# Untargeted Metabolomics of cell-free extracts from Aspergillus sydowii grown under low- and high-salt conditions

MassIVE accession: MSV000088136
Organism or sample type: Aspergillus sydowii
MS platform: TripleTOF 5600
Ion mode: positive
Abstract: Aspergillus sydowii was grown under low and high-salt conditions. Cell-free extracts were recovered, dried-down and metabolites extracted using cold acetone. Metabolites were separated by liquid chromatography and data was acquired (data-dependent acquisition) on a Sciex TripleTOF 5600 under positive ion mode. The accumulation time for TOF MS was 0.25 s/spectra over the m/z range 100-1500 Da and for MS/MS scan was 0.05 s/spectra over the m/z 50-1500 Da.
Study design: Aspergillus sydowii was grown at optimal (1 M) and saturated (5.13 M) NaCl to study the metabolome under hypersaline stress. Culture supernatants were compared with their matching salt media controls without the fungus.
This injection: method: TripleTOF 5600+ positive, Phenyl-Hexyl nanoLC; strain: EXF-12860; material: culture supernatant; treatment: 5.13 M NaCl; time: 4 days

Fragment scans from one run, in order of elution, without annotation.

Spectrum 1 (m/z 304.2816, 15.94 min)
60.0589;1 / 111.1155;1 / 118.0795;3 / 172.0795;1 / 184.1189;1 / 199.1751;1 / 222.0249;1 / 226.1749;2 / 235.1077;1 / 244.1316;1 / 246.0215;1 / 251.1582;1 / 258.1269;3 / 258.1541;11 / 263.0323;4 / 268.1923;1 / 286.1407;8 / 286.1673;2 / 286.1951;1 / 286.2692;8 / 286.2862;2 / 304.2848;100

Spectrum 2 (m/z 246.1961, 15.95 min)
163.1450;2 / 165.1582;2 / 180.1688;2 / 181.1814;2 / 182.1808;5 / 193.1482;2 / 200.1949;3 / 208.1692;10 / 210.1743;26 / 226.1809;11 / 228.1880;100 / 229.1660;2 / 246.1963;8

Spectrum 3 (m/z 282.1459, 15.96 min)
249.9937;73 / 259.1157;99 / 264.1202;100 / 264.1638;100 / 264.2131;75

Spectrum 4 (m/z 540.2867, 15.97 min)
253.1100;4 / 283.0457;2 / 295.0853;1 / 297.1107;12 / 297.1406;2 / 298.1110;15 / 299.1203;6 / 369.1512;4 / 480.2743;2 / 481.2689;1 / 522.2700;2 / 522.2927;2 / 538.5669;2 / 540.2925;100

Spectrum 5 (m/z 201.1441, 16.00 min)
91.0531;5 / 92.0565;8 / 107.0854;3 / 113.1188;3 / 129.0594;5 / 137.1307;10 / 141.0680;4 / 141.9579;6 / 143.0004;8 / 143.0867;7 / 145.1030;4 / 147.1146;5 / 147.1236;3 / 155.0148;15 / 155.1046;5 / 155.1397;3 / 156.0201;36 / 159.0809;4 / 159.9727;11 / 182.9618;6 / 183.1380;100 / 185.9883;3

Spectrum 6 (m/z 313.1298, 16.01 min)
91.0539;9 / 139.1114;10 / 147.1156;11 / 149.0225;14 / 149.0593;76 / 161.1358;6 / 163.1099;6 / 165.1278;12 / 171.0993;8 / 185.1186;23 / 200.1641;46 / 207.0293;9 / 221.1564;7 / 223.0720;16 / 225.0521;6 / 238.0712;7 / 257.2459;6 / 259.2026;18 / 277.1680;7 / 277.2175;100 / 295.1198;19 / 295.2273;62

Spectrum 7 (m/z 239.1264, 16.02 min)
85.0635;2 / 105.0331;15 / 151.0768;5 / 153.9951;16 / 163.0743;100 / 165.0196;3 / 171.0260;12 / 183.0222;14 / 185.9045;11 / 193.0473;9 / 197.0437;5 / 197.0728;6 / 197.1309;2 / 203.0863;2 / 203.1390;2 / 221.0864;13 / 221.1136;13 / 221.1548;9 / 221.1706;3 / 221.1890;3 / 223.0771;2

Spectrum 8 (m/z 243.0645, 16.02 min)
57.0716;1 / 71.0859;1 / 85.1015;1 / 121.0285;3 / 143.9573;1 / 143.9773;1 / 149.0214;19 / 155.1011;1 / 155.1418;2 / 161.0377;2 / 183.1863;1 / 185.1959;1 / 197.1586;1 / 198.1459;4 / 201.1922;3 / 202.0106;1 / 209.0235;1 / 215.1172;1 / 225.0622;2 / 225.1040;1 / 225.1493;3 / 243.0659;100

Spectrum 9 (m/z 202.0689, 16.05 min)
91.0536;23 / 114.9647;11 / 118.0906;7 / 132.0920;18 / 143.9645;33 / 156.1324;4 / 156.1500;13 / 157.0157;100 / 160.9745;9 / 160.9823;13

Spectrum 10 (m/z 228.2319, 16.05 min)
86.0952;1 / 128.9514;3 / 132.1056;2 / 136.1181;1 / 140.9900;3 / 141.9580;4 / 142.9995;1 / 145.9568;4 / 150.1297;2 / 155.0748;1 / 171.9660;2 / 172.0951;4 / 182.0943;3 / 182.1548;4 / 186.9959;4 / 210.0918;3 / 210.1224;1 / 210.1560;2 / 210.1726;1 / 211.1284;1 / 219.1325;1 / 228.2323;100

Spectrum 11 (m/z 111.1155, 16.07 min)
55.0572;8 / 69.0724;54 / 111.1176;100

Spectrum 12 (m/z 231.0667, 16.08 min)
84.9619;4 / 86.0975;5 / 87.0999;4 / 118.0862;4 / 132.1005;4 / 135.0805;8 / 136.0863;5 / 143.1065;4 / 147.0785;3 / 150.1031;100 / 151.1126;23 / 155.1024;3 / 155.1162;3 / 157.1427;7 / 171.1000;4 / 173.0170;3 / 184.1333;7 / 185.1378;52 / 213.1354;11 / 213.1816;4 / 213.2067;3 / 231.0656;28

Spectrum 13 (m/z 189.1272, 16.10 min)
57.0731;3 / 59.0505;5 / 61.0294;2 / 83.0875;2 / 89.0595;6 / 97.1019;3 / 101.0960;11 / 112.9532;3 / 118.9380;4 / 125.0974;4 / 129.9721;9 / 130.9635;2 / 142.9451;4 / 143.0851;2 / 144.9955;4 / 146.9846;2 / 147.9470;2 / 147.9804;5 / 160.9513;4 / 170.9983;3 / 171.1041;23 / 189.1292;100

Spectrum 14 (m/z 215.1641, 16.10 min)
71.0511;4 / 85.0631;4 / 89.0614;11 / 95.0874;4 / 96.0854;11 / 109.0996;16 / 121.1028;7 / 127.1115;100 / 128.1432;14 / 134.1009;7 / 135.1153;9 / 143.1130;5 / 162.1396;49 / 174.0012;6 / 180.1347;14 / 180.1498;41 / 187.0845;10 / 197.1412;34 / 198.0459;6 / 198.1532;27 / 198.1659;27 / 200.8709;4

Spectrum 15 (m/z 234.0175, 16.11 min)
75.0268;14 / 76.0270;16 / 105.0343;7 / 111.1171;11 / 129.0707;7 / 129.1301;8 / 130.0744;11 / 142.9535;7 / 146.9710;15 / 158.9746;40 / 160.9525;15 / 160.9869;8 / 175.9776;6 / 188.0125;18 / 188.9833;89 / 192.0067;8 / 192.9806;7 / 199.1719;13 / 206.9927;8 / 216.0105;100 / 217.1073;16 / 234.0214;92

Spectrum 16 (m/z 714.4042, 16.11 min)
227.0367;20 / 238.0617;6 / 266.0628;37 / 267.0688;96 / 330.1360;6 / 331.1412;5 / 332.1395;14 / 332.1552;10 / 348.1408;36 / 349.1502;76 / 350.1602;7 / 352.1307;6 / 366.1521;40 / 367.1550;86 / 384.1718;37 / 385.1672;100 / 398.1315;9 / 399.1562;5 / 438.1671;15 / 438.1922;5 / 478.2003;14 / 560.2737;7

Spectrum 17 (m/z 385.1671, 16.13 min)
195.1343;9 / 207.0355;17 / 211.0401;6 / 221.0836;16 / 227.0352;83 / 239.0390;7 / 239.0787;10 / 253.0579;6 / 254.0963;5 / 255.0278;9 / 266.0643;16 / 267.0659;100 / 281.0557;30 / 295.0986;8 / 321.1645;5 / 331.1288;8 / 339.1936;23 / 349.1461;90 / 367.1567;45 / 367.1940;5 / 367.2313;6 / 369.2131;7

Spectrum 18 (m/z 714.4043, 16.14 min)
226.0363;4 / 227.0354;20 / 244.0413;5 / 248.0471;4 / 266.0612;28 / 267.0688;90 / 330.1345;4 / 331.1400;6 / 332.1467;19 / 348.1413;29 / 349.1490;66 / 350.1579;8 / 366.1515;32 / 367.1584;74 / 384.1710;24 / 384.2013;4 / 385.1689;100 / 398.1366;12 / 399.1449;7 / 427.1386;4 / 438.1703;17 / 478.1953;9

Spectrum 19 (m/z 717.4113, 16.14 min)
170.9977;3 / 185.0100;2 / 197.0458;4 / 199.0320;2 / 211.0284;2 / 227.0325;3 / 229.0372;17 / 230.0474;3 / 247.0508;2 / 267.0631;5 / 268.0673;2 / 269.0705;11 / 287.0858;3 / 341.1619;3 / 349.1535;4 / 351.1508;6 / 368.1583;4 / 369.1590;44 / 385.1784;2 / 386.1711;2 / 387.1683;100

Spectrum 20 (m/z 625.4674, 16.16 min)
135.1188;10 / 155.1073;37 / 173.1099;10 / 173.1381;8 / 195.1386;20 / 241.2031;9 / 277.2165;77 / 293.2120;8 / 295.2273;100 / 295.2509;15 / 307.2384;19 / 317.2429;17 / 369.1989;30 / 387.3178;21 / 399.3326;16 / 403.3264;12 / 417.3127;12 / 471.3468;11 / 475.3758;16 / 489.3567;8 / 571.4398;52 / 589.4400;38

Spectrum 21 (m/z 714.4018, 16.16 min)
227.0345;30 / 228.0487;6 / 244.0396;5 / 266.0595;30 / 267.0692;85 / 268.0789;6 / 331.1362;6 / 332.1475;15 / 348.1452;32 / 349.1465;77 / 350.1497;8 / 352.1376;6 / 366.1609;31 / 367.1593;79 / 384.1763;25 / 384.2086;6 / 385.1709;100 / 398.1383;11 / 399.1549;13 / 438.1740;14 / 478.2090;7 / 547.2659;5

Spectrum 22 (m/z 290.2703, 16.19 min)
89.0587;1 / 118.0814;2 / 160.0719;1 / 172.1423;1 / 188.0758;1 / 190.9758;1 / 216.0689;5 / 226.1155;2 / 229.0619;1 / 249.0565;2 / 249.1478;2 / 255.1722;1 / 262.1359;2 / 272.0642;3 / 272.0877;1 / 272.1329;6 / 272.1790;1 / 272.1933;2 / 272.2582;24 / 273.1593;1 / 274.9555;1 / 290.2703;100

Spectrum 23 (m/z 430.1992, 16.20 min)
156.1108;10 / 199.0396;10 / 227.0377;56 / 228.0431;34 / 231.0315;45 / 244.0421;26 / 245.0450;9 / 266.0605;61 / 270.0514;15 / 271.0693;16 / 272.0716;42 / 309.0774;13 / 341.0273;17 / 342.0183;37 / 348.1476;12 / 353.1399;11 / 366.1493;85 / 369.1958;12 / 371.1558;70 / 384.1806;15 / 389.1665;100 / 412.2128;12

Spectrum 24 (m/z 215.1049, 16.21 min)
71.0549;3 / 89.0613;4 / 95.0869;2 / 96.0894;2 / 109.1002;9 / 127.1115;66 / 138.1404;2 / 141.0720;4 / 142.0077;2 / 143.1104;2 / 157.0126;3 / 159.0783;3 / 159.1279;2 / 162.1341;13 / 180.1517;15 / 187.0784;17 / 187.1066;5 / 197.0302;2 / 197.0618;3 / 197.1562;6 / 198.1569;15 / 215.1069;100

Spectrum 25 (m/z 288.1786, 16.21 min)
153.0897;2 / 169.0847;11 / 173.0932;2 / 195.1473;2 / 197.0786;12 / 225.1530;12 / 242.0695;6 / 242.1299;6 / 253.1837;8 / 270.0516;3 / 270.0667;3 / 270.1084;3 / 271.1534;100

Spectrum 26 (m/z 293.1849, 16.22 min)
81.0708;8 / 107.0875;9 / 109.1052;8 / 121.1058;8 / 131.0867;7 / 137.0952;13 / 149.0949;10 / 151.1146;46 / 169.0978;7 / 173.1216;9 / 177.1313;12 / 201.1648;11 / 219.1818;10 / 229.1532;9 / 233.1191;8 / 239.1780;12 / 247.1793;65 / 257.1969;22 / 258.1137;7 / 275.0571;14 / 275.1825;19 / 275.1993;100

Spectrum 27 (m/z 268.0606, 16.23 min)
136.0636;11 / 158.1129;2 / 195.1032;4 / 209.0381;4 / 225.0211;9 / 227.0372;100 / 232.1189;4 / 233.1322;9 / 233.1521;3 / 240.1149;3 / 240.1307;2 / 245.0440;12 / 250.1276;4 / 250.1380;2 / 250.1474;7 / 250.1857;4 / 268.0569;3

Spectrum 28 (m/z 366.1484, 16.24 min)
209.0236;4 / 225.0238;10 / 227.0369;100 / 228.0444;17 / 238.0547;5 / 245.0498;9 / 248.0502;5 / 249.1536;4 / 256.0665;6 / 260.1697;8 / 279.0544;5 / 309.0771;22 / 312.1071;7 / 320.0513;4 / 320.1256;4 / 325.0108;4 / 325.0673;13 / 330.2039;4 / 348.1475;5 / 348.1758;7 / 348.2168;33 / 349.1242;7

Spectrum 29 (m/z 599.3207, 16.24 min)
123.1168;4 / 159.0655;3 / 176.0866;2 / 202.1114;2 / 216.1223;34 / 229.1476;4 / 242.1392;2 / 255.1573;1 / 298.1874;1 / 298.2087;4 / 338.2023;10 / 345.1660;4 / 345.1793;1 / 369.1609;3 / 369.1974;12 / 370.1917;6 / 372.1570;1 / 385.2010;50 / 411.2299;2 / 467.2677;1 / 581.3511;1 / 599.3256;100

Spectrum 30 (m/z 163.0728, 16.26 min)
57.0753;1 / 69.0365;1 / 89.0557;1 / 89.0668;2 / 91.0580;1 / 105.0337;21 / 105.0686;3 / 106.9843;1 / 117.0287;1 / 117.0570;1 / 117.0699;3 / 121.0652;3 / 123.0758;2 / 131.0417;1 / 133.0244;1 / 135.0820;5 / 135.1192;1 / 145.0641;4 / 145.0973;3 / 147.0754;2 / 163.0755;100

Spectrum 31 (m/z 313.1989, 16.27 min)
109.1020;4 / 121.1037;4 / 125.0960;5 / 135.1133;3 / 139.1120;6 / 147.1145;4 / 149.0227;4 / 149.1290;4 / 155.1062;17 / 165.1275;5 / 171.1032;9 / 173.1240;4 / 181.1214;4 / 200.1632;4 / 231.2050;5 / 241.1949;8 / 249.2216;12 / 259.2051;11 / 277.2168;78 / 295.1921;4 / 295.2307;77 / 313.2001;100

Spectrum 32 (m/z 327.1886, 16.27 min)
70.0667;12 / 98.9863;11 / 116.0696;88 / 174.9921;17 / 182.1160;13 / 184.1342;34 / 239.1616;20 / 240.0536;25 / 253.1280;8 / 258.0590;13 / 258.0722;10 / 268.0870;9 / 273.1594;10 / 273.1886;19 / 281.0481;23 / 281.1285;12 / 286.0635;17 / 291.1971;71 / 309.1555;9 / 309.1779;15 / 309.1967;19 / 327.1872;100

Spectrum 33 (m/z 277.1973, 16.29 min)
75.0275;15 / 107.0885;9 / 117.0721;38 / 135.1156;24 / 147.1172;13 / 149.0875;9 / 149.1305;14 / 161.0983;10 / 161.1297;11 / 163.1463;10 / 167.1036;9 / 171.1147;15 / 188.9855;17 / 217.1376;100 / 217.1560;20 / 219.1553;87 / 221.1458;24 / 231.2104;9 / 241.1935;16 / 259.1733;17 / 259.1913;17 / 259.2034;33

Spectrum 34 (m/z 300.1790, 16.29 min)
86.0594;18 / 100.0743;4 / 112.0702;4 / 112.0805;3 / 123.1159;50 / 133.0527;3 / 168.1378;94 / 189.1358;11 / 254.2072;13 / 282.0632;12 / 282.2299;12 / 284.0487;35 / 300.1821;100

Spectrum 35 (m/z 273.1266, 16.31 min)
131.0819;2 / 145.1001;4 / 147.1158;4 / 159.1185;5 / 161.1315;8 / 163.1059;2 / 173.1317;4 / 199.1507;4 / 201.1643;3 / 213.1630;6 / 213.1791;2 / 227.1795;5 / 255.0694;3 / 255.2108;100

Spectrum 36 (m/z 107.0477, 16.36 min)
61.0298;100 / 79.0542;6 / 89.0596;16 / 107.0494;38

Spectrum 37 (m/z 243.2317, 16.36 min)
57.0706;19 / 71.0858;34 / 81.0687;11 / 137.1329;14 / 143.9545;19 / 149.0226;100 / 155.1454;25 / 163.1477;41 / 173.1361;22 / 173.9658;15 / 180.1746;28 / 181.1665;16 / 185.1879;11 / 197.0231;28 / 201.1808;53 / 201.9945;25 / 208.1680;86 / 209.0399;17 / 225.1258;20 / 225.1465;26 / 225.1986;49 / 226.1853;25

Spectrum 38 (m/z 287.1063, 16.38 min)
69.0674;2 / 83.0869;6 / 111.1166;26 / 113.0579;12 / 163.1083;6 / 199.1699;20 / 199.2077;5 / 205.1114;5 / 213.1324;3 / 215.1765;3 / 223.1687;2 / 227.8884;7 / 233.1493;3 / 241.1523;2 / 269.0475;9 / 287.1067;100

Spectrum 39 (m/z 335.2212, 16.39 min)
120.0802;9 / 133.0603;17 / 151.1117;9 / 166.0859;27 / 181.0860;11 / 207.0647;36 / 251.1382;10 / 253.2129;16 / 271.1739;12 / 271.2086;21 / 289.0925;17 / 289.1113;7 / 289.2223;21 / 299.1918;32 / 299.2113;25 / 299.2292;8 / 317.1344;8 / 317.1570;8 / 317.1965;9 / 317.2169;59 / 319.2046;8 / 335.2182;100

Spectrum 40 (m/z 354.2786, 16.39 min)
151.1133;6 / 159.1184;5 / 199.1410;3 / 209.1348;3 / 227.1441;8 / 227.1839;8 / 232.0541;3 / 232.1745;3 / 241.2104;3 / 267.0356;4 / 295.2098;4 / 308.1091;5 / 308.2132;4 / 313.0634;5 / 318.2414;10 / 319.2376;16 / 319.2558;9 / 336.1408;8 / 336.2605;6 / 337.2545;53 / 337.2748;8 / 354.2818;100

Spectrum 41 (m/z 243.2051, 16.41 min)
71.0863;27 / 97.1014;10 / 121.1055;16 / 124.1154;12 / 149.0242;25 / 155.1109;13 / 155.1410;14 / 163.1539;28 / 173.1296;21 / 180.1773;71 / 181.1690;37 / 185.1963;12 / 197.2056;18 / 198.1915;26 / 201.1862;32 / 201.9924;16 / 208.1706;100 / 225.0965;27 / 225.1428;27 / 225.1924;21 / 225.2089;24 / 226.1856;24

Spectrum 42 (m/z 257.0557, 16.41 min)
129.0684;8 / 131.0495;8 / 131.0850;22 / 141.0731;17 / 144.0604;15 / 145.1218;4 / 145.1303;2 / 159.0819;100 / 159.1168;3 / 164.0964;2 / 183.1246;3

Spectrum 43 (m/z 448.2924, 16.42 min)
136.0617;18 / 139.1106;1 / 147.0599;1 / 147.0730;1 / 149.0606;3 / 150.0589;1 / 223.0539;1 / 234.1536;2 / 277.2184;4 / 295.2262;3 / 326.9950;1 / 327.9793;2 / 342.0131;1 / 342.0346;6 / 343.0153;4 / 343.0398;1 / 344.0147;12 / 344.0373;2 / 370.0991;1 / 430.2850;4 / 432.0969;4 / 448.2944;100

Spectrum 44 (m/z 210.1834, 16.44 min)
56.0520;1 / 71.0888;1 / 109.1011;1 / 136.1011;1 / 136.1123;2 / 150.1332;1 / 164.1066;10 / 169.0208;1 / 182.1197;13 / 182.1922;1 / 192.0957;1 / 192.1123;1 / 210.1841;100

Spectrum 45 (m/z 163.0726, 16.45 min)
89.0563;1 / 89.0696;1 / 102.9586;1 / 105.0339;21 / 117.0730;1 / 121.0633;1 / 123.0800;4 / 135.0800;3 / 135.1112;1 / 135.1183;2 / 147.0771;2 / 163.0754;100

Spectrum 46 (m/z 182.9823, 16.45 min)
97.9680;22 / 98.9828;17 / 105.0311;27 / 127.0084;3 / 127.0179;19 / 137.0592;4 / 137.9597;19 / 137.9672;12 / 138.9724;4 / 138.9820;4 / 139.9350;4 / 141.9277;3 / 141.9358;10 / 141.9586;100 / 155.0431;35 / 155.0582;6 / 165.0894;8 / 173.0498;6

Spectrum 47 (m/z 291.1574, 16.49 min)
81.0703;6 / 125.0961;6 / 135.1153;6 / 145.0988;9 / 147.0785;8 / 149.1308;10 / 151.1492;6 / 163.1493;9 / 171.1038;6 / 191.1801;6 / 199.1475;9 / 211.1439;8 / 223.1344;7 / 227.1493;8 / 227.1851;9 / 245.1535;71 / 249.1465;12 / 255.1727;15 / 263.1988;7 / 273.1397;14 / 273.1856;100 / 273.2562;13

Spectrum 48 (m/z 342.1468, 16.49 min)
70.0665;72 / 143.9573;4 / 149.0952;5 / 171.0980;4 / 185.1232;3 / 185.9574;7 / 210.0008;5 / 213.0576;16 / 225.0771;4 / 242.2183;8 / 286.2735;4 / 288.2223;8 / 298.0492;8 / 301.1428;9 / 307.2002;26 / 314.1527;3 / 324.1420;100 / 324.1664;5 / 324.1844;3 / 324.2266;10 / 324.2492;10 / 327.3421;3

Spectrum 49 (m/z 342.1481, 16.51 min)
70.0665;77 / 143.9519;8 / 211.0528;12 / 212.9921;12 / 213.0498;12 / 227.0008;15 / 242.2097;8 / 257.0064;15 / 267.0875;11 / 267.1080;15 / 284.0796;14 / 296.2330;12 / 298.0520;28 / 301.0853;12 / 301.1507;8 / 307.1389;8 / 307.1963;9 / 315.1800;8 / 324.1381;100 / 324.1641;27 / 324.2135;8 / 342.1474;81

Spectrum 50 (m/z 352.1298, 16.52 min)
181.0871;5 / 193.0871;2 / 209.0726;31 / 221.1340;4 / 227.0783;5 / 227.0891;6 / 236.1771;2 / 237.0691;66 / 255.0727;6 / 255.0898;5 / 271.1760;4 / 275.0371;2 / 278.0944;2 / 288.1695;2 / 306.0706;3 / 306.1101;3 / 306.1344;11 / 317.2046;2 / 334.2077;3 / 335.1496;3 / 335.1718;5 / 352.1315;100

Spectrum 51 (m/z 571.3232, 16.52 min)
123.1177;4 / 202.1069;8 / 202.1233;2 / 291.1349;1 / 292.1927;4 / 324.2233;12 / 371.2179;62 / 397.2187;5 / 402.2058;5 / 453.2863;7 / 571.3310;100

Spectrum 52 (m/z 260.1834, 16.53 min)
91.0534;3 / 182.1642;3 / 214.0863;9 / 214.1614;3 / 217.1416;100 / 219.1553;67 / 242.1538;5 / 260.1818;8

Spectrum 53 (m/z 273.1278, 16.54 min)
95.0850;3 / 107.0905;2 / 109.0993;3 / 145.1028;3 / 149.1305;6 / 153.9970;3 / 159.1278;3 / 163.1116;4 / 163.1502;10 / 177.1671;4 / 185.1840;3 / 189.1616;2 / 227.1844;4 / 237.0756;11 / 253.0958;4 / 255.0816;5 / 255.1113;5 / 255.1364;2 / 255.1630;7 / 255.1937;3 / 255.2142;2 / 273.1281;100

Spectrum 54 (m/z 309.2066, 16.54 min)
95.0862;6 / 119.0850;6 / 121.1010;6 / 123.0802;13 / 123.1177;7 / 125.0959;9 / 163.1122;11 / 165.0858;5 / 169.1207;10 / 171.0999;23 / 181.1241;8 / 211.1386;13 / 221.1586;8 / 223.1297;5 / 223.1454;5 / 227.1766;4 / 255.1763;11 / 263.2033;5 / 273.1857;56 / 291.1702;5 / 291.1949;100 / 291.2730;11

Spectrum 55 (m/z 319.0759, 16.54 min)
153.9939;2 / 165.0907;6 / 205.1302;6 / 225.0934;13 / 255.0647;5 / 255.0862;11 / 255.2259;2 / 272.2037;8 / 273.0723;100 / 273.1146;5 / 273.1822;5 / 273.2195;8 / 301.0567;2 / 301.0744;3 / 301.1539;4 / 301.2330;8

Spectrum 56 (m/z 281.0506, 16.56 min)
69.0692;1 / 123.0881;1 / 149.0273;2 / 150.0278;1 / 151.0253;2 / 191.1031;1 / 199.1609;2 / 207.0283;1 / 221.1302;2 / 223.0654;3 / 225.0294;1 / 235.1604;2 / 235.1662;1 / 245.1598;3 / 248.9909;4 / 253.1163;1 / 263.0600;2 / 263.1709;4 / 263.1922;1 / 263.2075;2 / 265.0251;12 / 281.0503;100

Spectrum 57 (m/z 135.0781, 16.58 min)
61.0302;32 / 89.0604;100 / 107.0493;3 / 107.0843;3 / 135.0802;23

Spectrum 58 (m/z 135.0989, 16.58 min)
59.0492;4 / 61.0298;34 / 89.0597;100 / 107.0482;6

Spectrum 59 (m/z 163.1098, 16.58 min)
107.0487;11 / 121.0667;1 / 135.0803;20 / 163.1119;100

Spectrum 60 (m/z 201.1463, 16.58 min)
57.0710;3 / 69.0704;2 / 97.9664;2 / 101.0585;2 / 109.0961;6 / 111.1154;2 / 119.0929;2 / 125.1300;3 / 127.1098;6 / 129.0570;2 / 137.1303;3 / 137.1377;3 / 141.9711;2 / 142.9966;11 / 145.0123;3 / 145.1200;5 / 155.9691;2 / 159.9743;3 / 182.9639;6 / 183.1068;4 / 183.1214;17 / 201.1460;100

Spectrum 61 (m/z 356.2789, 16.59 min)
62.0619;9 / 73.0490;3 / 81.0675;4 / 121.0971;4 / 123.1204;5 / 250.9709;4 / 259.2239;8 / 267.0051;13 / 267.9880;15 / 268.0054;20 / 268.2279;8 / 277.2263;5 / 282.0394;8 / 286.0054;3 / 298.0844;3 / 320.2610;100 / 321.0703;9 / 338.1529;5 / 338.2073;5 / 338.2612;16 / 338.2866;16 / 356.2741;27

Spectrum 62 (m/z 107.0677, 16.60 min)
61.0305;100 / 61.0549;3 / 61.0673;5 / 79.0555;7 / 89.0596;17

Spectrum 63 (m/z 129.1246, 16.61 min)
55.0551;1 / 55.9361;1 / 57.0723;9 / 59.0514;2 / 69.0698;15 / 70.0647;1 / 70.9568;1 / 71.0856;7 / 73.0648;4 / 83.0825;2 / 85.1002;11 / 88.0759;5 / 96.9661;4 / 100.9549;5 / 111.1179;34 / 129.1271;100
